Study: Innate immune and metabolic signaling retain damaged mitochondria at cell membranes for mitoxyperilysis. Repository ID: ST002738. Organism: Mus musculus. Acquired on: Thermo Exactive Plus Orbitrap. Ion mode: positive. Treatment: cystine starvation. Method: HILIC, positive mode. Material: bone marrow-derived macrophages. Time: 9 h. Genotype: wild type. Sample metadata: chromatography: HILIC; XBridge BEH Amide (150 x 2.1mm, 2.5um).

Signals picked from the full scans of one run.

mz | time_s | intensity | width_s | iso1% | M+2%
601.518 | 653 | 1.1e6 | 11 | 55 | -
212.175 | 653 | 8.7e5 | 61 | - | -
240.268 | 653 | 8.3e5 | 18 | 23 | -
340.320 | 653 | 8.2e5 | 16 | - | -
90.063 | 653 | 5.5e5 | 212 | - | -
256.299 | 653 | 5.1e5 | 21 | 23 | -
878.571 | 653 | 4.3e5 | 9 | - | -
521.342 | 653 | 4.3e5 | 16 | - | -
889.575 | 653 | 3.8e5 | 18 | 52 | -
614.532 | 653 | 3.2e5 | 14 | 56 | -
876.555 | 653 | 3.1e5 | 11 | - | -
64.601 | 653 | 3.1e5 | 12 | - | -
71.085 | 653 | 3.0e5 | 16 | - | -
123.080 | 653 | 2.2e5 | 42 | - | -
546.353 | 655 | 2.8e6 | 9 | 27 | -
582.422 | 655 | 1.9e6 | 7 | - | -
336.313 | 655 | 1.8e6 | 28 | 20 | 32
460.279 | 655 | 1.7e6 | 9 | - | -
71.085 | 655 | 1.7e6 | 16 | - | -
880.587 | 655 | 9.6e5 | 16 | 52 | 19
242.184 | 655 | 9.0e5 | 16 | 20 | -
86.096 | 655 | 8.5e5 | 18 | - | -
214.169 | 655 | 8.5e5 | 16 | 18 | -
502.291 | 655 | 7.6e5 | 14 | - | -
288.289 | 655 | 7.5e5 | 14 | - | -
85.101 | 655 | 7.3e5 | 23 | - | -
505.521 | 655 | 6.5e5 | 9 | - | -
863.560 | 655 | 6.3e5 | 11 | 66 | -
242.384 | 655 | 5.2e5 | 26 | - | -
536.370 | 655 | 5.0e5 | 7 | - | -
346.309 | 655 | 2.9e5 | 18 | - | -
861.544 | 655 | 2.8e5 | 9 | - | -
307.770 | 655 | 2.4e5 | 11 | - | -
198.221 | 655 | 2.2e5 | 16 | - | -
788.540 | 658 | 2.2e6 | 52 | 46 | -
575.502 | 658 | 1.4e6 | 11 | 30 | -
544.338 | 658 | 1.4e6 | 9 | 30 | -
118.086 | 658 | 1.3e6 | 68 | - | -
812.539 | 658 | 1.3e6 | 47 | 54 | -
734.494 | 658 | 8.4e5 | 35 | - | -
91.622 | 658 | 6.1e5 | 21 | - | -
815.697 | 658 | 5.0e5 | 35 | 56 | -
776.540 | 658 | 3.9e5 | 71 | 48 | -
835.530 | 658 | 3.5e5 | 11 | - | -
815.560 | 658 | 3.2e5 | 52 | - | -
178.122 | 658 | 2.6e5 | 100 | - | -
811.526 | 658 | 2.4e5 | 54 | - | -
786.524 | 658 | 2.3e5 | 21 | - | -
215.250 | 660 | 2.8e6 | 16 | 14 | -
278.185 | 660 | 2.3e6 | 16 | 27 | -
577.517 | 660 | 1.9e6 | 14 | 45 | -
605.549 | 660 | 1.3e6 | 21 | 60 | -
353.115 | 660 | 1.0e6 | 147 | - | -
837.543 | 660 | 7.1e5 | 21 | - | -
760.508 | 660 | 5.1e5 | 37 | 46 | -
340.392 | 660 | 4.0e5 | 18 | - | -
859.527 | 660 | 3.5e5 | 23 | 63 | -
170.190 | 660 | 2.8e5 | 18 | - | -
520.339 | 662 | 1.5e6 | 18 | - | -
322.297 | 662 | 1.3e6 | 18 | 19 | 32
477.490 | 662 | 1.2e6 | 14 | 32 | 27
214.336 | 662 | 1.1e6 | 14 | - | -
555.362 | 662 | 8.6e5 | 16 | 31 | -
784.506 | 662 | 6.7e5 | 35 | - | -
282.119 | 662 | 4.1e5 | 14 | - | -
549.487 | 662 | 3.9e5 | 11 | - | -
854.571 | 662 | 3.5e5 | 9 | - | -
478.327 | 662 | 2.9e5 | 16 | - | -
283.237 | 662 | 2.5e5 | 16 | - | -
261.144 | 662 | 2.5e5 | 16 | - | -
323.318 | 665 | 2.7e6 | 16 | 19 | 37
308.282 | 665 | 2.4e6 | 16 | 16 | 36
554.391 | 665 | 1.4e6 | 9 | - | -
337.333 | 665 | 1.1e6 | 16 | 24 | 25
214.334 | 665 | 7.9e5 | 16 | - | -
149.023 | 665 | 4.4e5 | 398 | - | -
212.237 | 665 | 3.7e5 | 21 | - | -
214.285 | 665 | 2.7e5 | 18 | - | -
315.814 | 665 | 2.6e5 | 16 | - | -
504.305 | 667 | 1.3e6 | 9 | - | -
362.173 | 667 | 6.9e5 | 12 | - | -
814.557 | 667 | 5.5e5 | 75 | - | -
191.143 | 667 | 5.3e5 | 19 | - | -
449.458 | 667 | 4.9e5 | 12 | - | -
506.359 | 667 | 4.5e5 | 7 | - | -
311.105 | 667 | 4.3e5 | 21 | - | -
184.169 | 667 | 4.1e5 | 30 | - | -
189.123 | 667 | 3.6e5 | 12 | - | -
407.231 | 667 | 3.4e5 | 12 | - | -
735.497 | 667 | 3.2e5 | 35 | - | -
736.511 | 667 | 2.5e5 | 61 | - | -
737.513 | 667 | 2.2e5 | 21 | - | -
270.315 | 669 | 1.5e6 | 14 | - | -
309.302 | 669 | 1.1e6 | 12 | - | -
132.102 | 669 | 8.0e5 | 19 | - | -
245.149 | 669 | 7.8e5 | 12 | - | -
504.342 | 669 | 5.1e5 | 12 | - | -
810.523 | 669 | 4.6e5 | 56 | - | -
395.398 | 669 | 3.6e5 | 14 | - | -
420.226 | 669 | 3.5e5 | 9 | - | -
